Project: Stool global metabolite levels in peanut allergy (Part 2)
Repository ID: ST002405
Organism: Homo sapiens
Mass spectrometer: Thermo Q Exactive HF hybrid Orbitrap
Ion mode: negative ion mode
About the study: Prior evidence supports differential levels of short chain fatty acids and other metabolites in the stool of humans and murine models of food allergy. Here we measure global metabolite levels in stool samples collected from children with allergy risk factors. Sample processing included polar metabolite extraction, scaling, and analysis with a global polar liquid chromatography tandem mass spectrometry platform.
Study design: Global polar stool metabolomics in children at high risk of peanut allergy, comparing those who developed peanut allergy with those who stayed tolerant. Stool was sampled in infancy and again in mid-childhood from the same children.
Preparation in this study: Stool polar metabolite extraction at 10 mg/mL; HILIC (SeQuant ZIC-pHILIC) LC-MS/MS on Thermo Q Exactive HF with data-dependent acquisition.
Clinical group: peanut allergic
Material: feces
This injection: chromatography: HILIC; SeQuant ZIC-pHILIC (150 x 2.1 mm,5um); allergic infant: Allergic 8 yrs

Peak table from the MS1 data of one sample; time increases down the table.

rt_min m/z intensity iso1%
10.89 93.0446 8.0e4 -
10.89 255.0718 6.3e4 -
10.89 261.1091 5.9e4 -
10.89 74.9896 5.3e4 -
10.89 383.1004 5.1e4 -
10.89 264.1090 4.7e4 -
10.89 394.1465 4.7e4 -
10.91 207.0504 2.6e5 -
10.91 123.0605 2.3e5 -
10.91 280.0826 1.9e5 -
10.91 191.0192 1.3e5 -
10.91 117.0548 1.2e5 -
10.91 142.9955 6.9e4 -
10.91 129.0185 6.0e4 -
10.91 97.0284 5.0e4 -
10.94 118.0270 3.1e5 -
10.94 153.0186 2.8e5 14
10.94 303.1250 1.6e5 -
10.94 144.0659 1.5e5 -
10.94 74.0236 1.3e5 -
10.94 138.0190 1.3e5 -
10.94 224.0561 1.2e5 -
10.94 359.1935 1.2e5 -
10.94 72.0079 8.5e4 -
10.94 196.0610 8.1e4 -
10.94 430.1563 7.7e4 -
10.94 298.2095 7.1e4 -
10.94 373.2092 7.0e4 -
10.94 259.0910 6.3e4 -
10.94 158.0431 6.2e4 -
10.94 95.9792 5.7e4 -
10.94 192.0506 5.5e4 -
10.94 174.0078 5.4e4 -
10.94 295.1026 5.3e4 -
10.94 345.1412 5.3e4 -
10.94 132.0375 4.7e4 -
10.94 241.9835 4.5e4 -
10.94 518.2104 4.5e4 -
10.96 159.0293 2.2e5 -
10.96 309.1316 2.1e5 -
10.96 343.1366 2.1e5 -
10.96 121.0286 1.6e5 -
10.96 254.0670 1.3e5 -
10.96 155.0587 1.2e5 -
10.96 267.0721 6.5e4 -
10.96 98.0238 4.9e4 -
10.96 263.0773 4.4e4 -
10.98 118.0737 1.8e5 -
10.98 176.0437 1.2e5 -
10.98 130.0501 1.0e5 -
10.98 125.0237 8.6e4 -
10.98 363.1411 8.2e4 -
10.98 129.0549 7.7e4 -
10.98 200.0020 7.7e4 -
10.98 147.0293 7.6e4 -
10.98 99.0440 5.9e4 -
10.98 110.0714 5.6e4 -
10.98 83.0123 5.4e4 -
10.98 95.9748 5.3e4 -
10.98 137.0349 4.7e4 -
10.98 365.0897 4.5e4 -
11.01 292.1037 2.7e5 13
11.01 100.9847 2.2e5 -
11.01 466.1679 1.8e5 25
11.01 111.0190 9.7e4 -
11.01 91.0389 8.3e4 -
11.01 103.0504 6.7e4 -
11.01 146.0563 6.5e4 -
11.01 163.0491 6.4e4 -
11.01 162.0695 4.5e4 -
11.03 154.0955 2.3e5 -
11.03 357.1037 1.7e5 -
11.03 161.0812 1.0e5 -
11.03 181.0597 8.7e4 -
11.03 148.0430 8.4e4 -
11.03 138.0190 8.1e4 -
11.03 202.0353 8.0e4 -
11.03 93.0449 7.0e4 -
11.03 178.0718 6.5e4 -
11.03 356.1077 5.6e4 -
11.03 113.0446 5.3e4 -
11.06 161.0824 9.9e4 -
11.06 364.1359 9.2e4 -
11.06 130.0503 8.4e4 -
11.06 309.1091 8.3e4 -
11.06 194.9787 8.3e4 -
11.06 115.0393 7.4e4 -
11.06 247.1297 5.3e4 -
11.06 276.0393 5.1e4 -
11.06 369.1255 4.3e4 -
11.09 121.0287 3.1e5 -
11.09 145.0499 2.9e5 -
11.09 135.9990 7.5e4 -
11.09 215.0230 7.3e4 -
11.09 146.0565 7.3e4 -
11.09 293.0992 7.0e4 -
11.09 129.0185 6.7e4 -
11.09 272.0624 5.8e4 -
11.11 93.0335 1.7e5 -
11.11 143.1071 1.7e5 -
11.11 161.0087 9.6e4 -
11.11 99.0077 5.9e4 -
11.11 103.9979 5.7e4 -
11.11 117.0185 4.9e4 -
11.11 222.0617 4.7e4 -
11.11 74.9927 4.6e4 -
11.11 93.0002 4.5e4 -
11.13 305.0337 1.7e5 -
11.13 114.0269 1.5e5 -
11.13 115.0756 9.2e4 -
11.13 310.1139 7.4e4 -
11.13 120.0374 6.8e4 -
11.13 374.0941 5.7e4 -
11.13 382.1463 5.7e4 -
11.13 300.1201 5.4e4 -
11.13 71.0237 4.7e4 -
11.15 179.0129 1.9e5 -
11.15 117.0549 1.3e5 -
11.15 173.0450 1.3e5 -
11.15 111.0191 1.2e5 -
11.15 203.0556 1.1e5 -
11.15 315.0546 7.8e4 -
11.15 235.1701 7.2e4 -
11.15 125.0349 5.9e4 -
11.15 182.0452 5.1e4 -
11.15 465.1724 4.9e4 -
11.17 356.1197 3.0e5 20
11.17 499.1306 2.3e5 24
11.17 143.0708 1.2e5 -
11.17 115.0755 8.0e4 -
11.17 355.0880 7.6e4 -
11.17 496.1786 7.6e4 -
11.17 505.1417 7.3e4 -
11.17 152.0125 7.3e4 -
11.17 115.0391 7.2e4 -
11.17 83.0128 6.8e4 -
11.17 368.1197 6.6e4 -
11.17 122.9995 6.2e4 -
11.17 263.0385 5.9e4 -
11.17 203.0666 5.0e4 -
11.17 86.9689 4.7e4 -
11.19 253.0564 1.6e5 -
11.19 157.0136 1.3e5 -
11.19 196.0279 1.2e5 -
11.19 135.9992 1.2e5 -
11.19 223.0455 1.2e5 -
11.19 302.1356 1.0e5 -
11.19 122.5035 9.7e4 -
11.19 305.1356 9.5e4 -
11.19 92.0464 9.0e4 -
11.19 163.0244 8.3e4 -
11.19 231.0872 8.3e4 -
11.19 313.1202 8.0e4 30
11.19 192.0510 7.8e4 -
11.19 103.0025 7.4e4 -
11.19 201.0876 7.2e4 -
11.19 425.0765 6.9e4 -
11.19 97.0285 6.8e4 -
11.19 196.0427 6.8e4 -
11.19 138.0050 6.4e4 -
11.19 167.0343 5.6e4 -
11.22 88.0540 2.7e5 -
11.22 153.0162 2.6e5 -
11.22 114.0551 2.1e5 -
11.22 89.0080 1.8e5 -
11.22 170.0452 1.0e5 -
11.22 547.1687 9.8e4 23
11.22 266.0882 9.5e4 -
11.22 247.0392 8.6e4 -
11.22 99.0078 7.8e4 -
11.22 323.0618 7.1e4 -
11.22 132.0376 6.6e4 -
11.22 266.9943 5.6e4 -
11.22 95.9792 5.5e4 -
11.22 245.0775 5.2e4 -
11.22 240.0723 5.2e4 -
11.22 203.0865 5.0e4 -
11.25 201.0374 3.2e5 -
11.25 179.0118 2.3e5 -
11.25 227.1146 2.2e5 -
11.25 234.1688 1.1e5 -
11.25 163.0242 9.7e4 -
11.25 239.0771 9.1e4 -
11.25 319.1148 7.7e4 -
11.25 299.0984 7.4e4 -
11.25 71.0019 7.4e4 -
11.25 101.0050 7.0e4 -
11.25 306.1003 6.6e4 -
11.25 190.1081 5.5e4 -
11.25 103.9980 5.3e4 -
11.25 228.0509 5.1e4 -
11.25 190.0177 5.0e4 -
11.25 355.1247 4.6e4 -
11.27 326.1091 1.8e5 -
11.27 224.0559 1.6e5 -
11.27 75.0076 1.2e5 -
11.27 269.0883 8.4e4 -
11.27 215.1146 7.8e4 -
11.27 115.0392 7.5e4 -
11.27 267.0720 6.3e4 -
